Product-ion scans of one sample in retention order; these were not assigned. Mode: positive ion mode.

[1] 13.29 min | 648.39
[221.126, 100]  [265.147, 27]  [397.255, 22]  [431.505, 28]  [441.317, 42]  [476.167, 26]  [482.903, 38]  [485.301, 28]  [572.999, 98]  [589.556, 25]  [595.326, 33]  [604.093, 34]  [611.843, 43]  [613.016, 39]  [620.238, 47]  [626.246, 38]  [630.546, 76]  [631.110, 61]

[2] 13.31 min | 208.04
[106.877, 3]  [124.831, 5]  [135.999, 5]  [138.985, 5]  [139.875, 3]  [148.138, 9]  [149.049, 13]  [151.193, 3]  [152.147, 9]  [165.994, 33]  [166.884, 100]  [178.916, 4]  [180.231, 7]  [190.122, 15]  [191.212, 9]

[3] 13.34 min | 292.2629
[100.014, 7]  [138.099, 11]  [154.031, 9]  [156.040, 15]  [168.031, 14]  [206.178, 3]  [222.107, 38]  [224.106, 100]  [274.144, 5]

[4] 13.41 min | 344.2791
[240.038, 3]  [260.179, 4]  [273.104, 2]  [276.114, 3]  [277.259, 9]  [291.168, 36]  [294.159, 6]  [295.205, 68]  [297.224, 2]  [299.021, 3]  [299.731, 2]  [309.160, 21]  [309.865, 3]  [312.305, 3]  [313.219, 35]  [326.104, 7]  [327.196, 100]

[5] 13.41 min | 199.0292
[66.901, 18]  [68.885, 36]  [72.009, 18]  [80.947, 36]  [82.954, 66]  [92.953, 35]  [94.960, 34]  [96.990, 81]  [99.899, 21]  [106.921, 28]  [111.008, 39]  [113.990, 26]  [120.995, 46]  [124.906, 14]  [128.051, 21]  [157.967, 100]  [163.127, 12]  [180.987, 22]

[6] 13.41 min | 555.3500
[199.136, 27]  [207.025, 10]  [221.043, 16]  [316.061, 8]  [318.005, 7]  [333.947, 6]  [357.320, 12]  [405.155, 21]  [420.297, 8]  [427.439, 22]  [476.404, 20]  [482.035, 6]  [502.208, 19]  [506.407, 13]  [518.823, 6]  [537.101, 20]  [538.288, 26]  [546.543, 100]

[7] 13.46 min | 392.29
[148.946, 100]  [149.910, 36]  [166.980, 15]  [167.922, 9]  [262.139, 3]  [278.964, 14]  [280.050, 18]  [286.299, 3]  [351.117, 2]  [374.208, 5]  [383.248, 3]

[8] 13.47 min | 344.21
[239.004, 100]  [277.301, 2]  [294.177, 19]  [298.904, 33]  [312.226, 9]  [326.125, 14]

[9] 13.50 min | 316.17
[190.915, 5]  [193.033, 7]  [232.073, 4]  [239.189, 39]  [241.283, 3]  [242.297, 9]  [252.240, 4]  [253.090, 4]  [271.887, 4]  [273.977, 4]  [274.742, 2]  [281.047, 6]  [282.230, 7]  [298.246, 19]  [299.004, 100]  [301.036, 6]  [303.828, 4]  [306.830, 3]

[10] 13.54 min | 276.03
[113.089, 3]  [152.950, 2]  [190.065, 3]  [194.133, 4]  [197.080, 4]  [208.151, 3]  [215.000, 19]  [216.185, 14]  [230.135, 7]  [234.840, 100]  [238.954, 7]  [246.169, 4]  [255.063, 3]  [257.234, 4]  [258.137, 30]  [259.161, 3]  [260.018, 2]

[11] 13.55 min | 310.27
[99.886, 4]  [154.072, 8]  [155.963, 8]  [172.081, 4]  [174.097, 11]  [186.184, 11]  [224.158, 15]  [239.737, 3]  [240.242, 87]  [242.300, 100]  [263.843, 2]  [264.957, 3]  [268.869, 4]  [292.360, 12]  [293.332, 2]  [301.258, 2]

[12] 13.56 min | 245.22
[116.927, 2]  [123.138, 3]  [167.156, 4]  [173.073, 6]  [185.134, 6]  [187.021, 8]  [189.231, 5]  [200.150, 100]  [201.103, 4]  [203.238, 3]  [204.100, 5]  [216.790, 2]  [224.137, 18]  [227.086, 20]  [227.876, 11]

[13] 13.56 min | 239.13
[107.046, 8]  [111.067, 3]  [137.024, 18]  [139.104, 5]  [151.071, 3]  [153.076, 14]  [160.955, 3]  [163.113, 10]  [175.005, 5]  [178.997, 32]  [180.962, 13]  [193.139, 6]  [196.992, 39]  [203.081, 11]  [207.213, 6]  [210.993, 19]  [221.010, 100]  [222.108, 6]

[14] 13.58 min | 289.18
[159.054, 10]  [169.114, 5]  [171.121, 8]  [173.113, 4]  [185.079, 5]  [187.015, 6]  [189.064, 3]  [201.157, 5]  [211.135, 30]  [213.165, 15]  [215.089, 11]  [227.238, 4]  [229.193, 91]  [233.102, 78]  [247.167, 14]  [247.916, 3]  [253.110, 4]  [271.111, 100]

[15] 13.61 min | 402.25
[197.177, 8]  [215.025, 8]  [233.121, 9]  [238.989, 11]  [258.163, 11]  [295.123, 27]  [305.270, 10]  [313.347, 16]  [318.385, 10]  [331.176, 23]  [332.093, 7]  [349.255, 77]  [356.249, 10]  [357.099, 7]  [367.047, 100]  [384.048, 33]  [384.838, 32]  [392.916, 21]

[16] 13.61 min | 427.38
[129.000, 31]  [191.056, 8]  [213.051, 4]  [250.219, 3]  [269.048, 100]  [279.238, 4]  [287.179, 30]  [367.247, 4]  [373.259, 6]  [380.923, 8]  [388.852, 3]  [391.328, 4]  [395.096, 10]  [401.855, 5]  [407.711, 5]  [408.867, 12]  [409.410, 13]  [410.109, 6]

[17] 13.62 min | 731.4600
[370.038, 18]  [397.134, 14]  [537.661, 34]  [548.304, 54]  [581.647, 100]  [590.716, 77]  [601.995, 43]  [612.867, 27]  [635.367, 26]  [640.715, 16]  [656.850, 54]  [669.801, 57]  [676.702, 30]  [695.229, 44]  [713.180, 95]  [714.030, 15]  [715.332, 97]  [722.367, 22]

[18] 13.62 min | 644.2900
[251.088, 24]  [309.067, 14]  [353.322, 20]  [355.148, 8]  [359.037, 8]  [364.059, 12]  [432.284, 12]  [441.488, 7]  [483.830, 7]  [582.031, 10]  [590.972, 25]  [609.365, 7]  [612.959, 14]  [626.093, 43]  [626.786, 70]  [627.832, 9]  [634.661, 100]  [635.298, 32]

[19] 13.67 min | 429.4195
[140.032, 80]  [141.058, 9]  [290.200, 100]  [291.266, 30]  [344.218, 3]

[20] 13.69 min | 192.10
[117.943, 3]  [118.929, 7]  [120.030, 14]  [145.965, 12]  [148.057, 9]  [149.814, 4]  [150.881, 7]  [164.030, 100]  [170.968, 5]

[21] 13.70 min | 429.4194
[139.997, 55]  [141.098, 39]  [142.053, 2]  [290.238, 38]  [291.266, 100]  [292.275, 29]  [345.303, 5]  [365.764, 2]  [412.906, 4]

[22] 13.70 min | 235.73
[133.084, 4]  [153.187, 3]  [159.041, 5]  [163.112, 2]  [173.084, 3]  [175.051, 8]  [178.973, 100]  [180.076, 14]  [183.111, 3]  [189.096, 4]  [189.910, 3]  [193.128, 13]  [193.922, 23]  [203.106, 4]  [215.042, 6]  [217.028, 27]  [218.077, 20]  [219.144, 15]

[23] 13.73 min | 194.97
[88.955, 4]  [133.048, 5]  [134.978, 16]  [138.004, 6]  [149.073, 5]  [152.019, 3]  [152.839, 5]  [153.872, 100]  [163.149, 5]  [166.018, 6]  [176.948, 13]

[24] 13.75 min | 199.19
[68.945, 4]  [69.981, 3]  [80.890, 3]  [82.030, 5]  [84.000, 9]  [95.014, 6]  [96.044, 4]  [97.060, 7]  [97.908, 7]  [98.903, 3]  [108.140, 7]  [111.104, 10]  [112.019, 3]  [115.070, 5]  [121.995, 5]  [157.897, 100]  [163.181, 10]  [181.023, 37]

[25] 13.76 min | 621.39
[221.069, 27]  [315.046, 33]  [390.339, 15]  [446.001, 23]  [471.175, 25]  [476.757, 37]  [489.485, 24]  [505.202, 27]  [516.956, 14]  [553.925, 16]  [554.473, 26]  [560.649, 38]  [577.209, 15]  [584.863, 10]  [585.381, 61]  [604.140, 31]  [604.779, 100]  [612.505, 57]

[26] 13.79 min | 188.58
[82.905, 8]  [107.024, 3]  [114.979, 6]  [115.913, 3]  [125.942, 3]  [135.069, 2]  [137.006, 3]  [142.814, 6]  [144.026, 4]  [146.127, 5]  [147.866, 34]  [155.861, 4]  [159.129, 5]  [160.964, 5]  [167.957, 100]  [170.137, 15]  [171.083, 23]  [176.110, 11]

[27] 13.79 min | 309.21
[139.952, 4]  [179.010, 6]  [190.992, 5]  [203.160, 6]  [233.211, 11]  [235.283, 4]  [238.146, 7]  [241.273, 10]  [262.753, 16]  [264.128, 7]  [264.981, 5]  [267.091, 9]  [267.980, 6]  [271.136, 8]  [273.191, 12]  [277.200, 5]  [291.200, 100]  [292.051, 8]

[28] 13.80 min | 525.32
[155.068, 42]  [174.979, 36]  [210.070, 71]  [243.046, 99]  [320.230, 58]  [347.981, 27]  [352.980, 25]  [366.782, 23]  [468.199, 35]  [472.781, 39]  [487.557, 32]  [490.248, 57]  [493.221, 85]  [498.564, 30]  [504.834, 100]  [506.256, 30]  [508.684, 41]  [513.916, 39]

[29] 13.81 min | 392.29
[148.976, 100]  [150.026, 55]  [167.112, 18]  [168.040, 13]  [233.272, 2]  [262.155, 5]  [263.305, 3]  [266.867, 3]  [276.814, 3]  [278.897, 12]  [280.105, 35]  [312.141, 2]  [333.725, 3]  [347.173, 9]  [356.283, 3]  [360.251, 3]  [374.130, 9]

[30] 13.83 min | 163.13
[73.028, 11]  [89.018, 30]  [91.045, 16]  [105.057, 3]  [106.996, 100]  [118.917, 4]  [121.001, 27]  [121.832, 36]  [134.861, 34]  [139.864, 4]  [144.928, 35]

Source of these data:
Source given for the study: sea water
Acquired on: TSQ Vantage (Thermo Scientific)
Sample: setting: coastal bay, surface water; material: surface seawater; method: reverse phase LC, TSQ Vantage SRM, ESI
Dataset: MetaboLights MTBLS293 - GNPS Metabolites from surface seawater collected in Narragansett Bay
Tags: sea water
Repository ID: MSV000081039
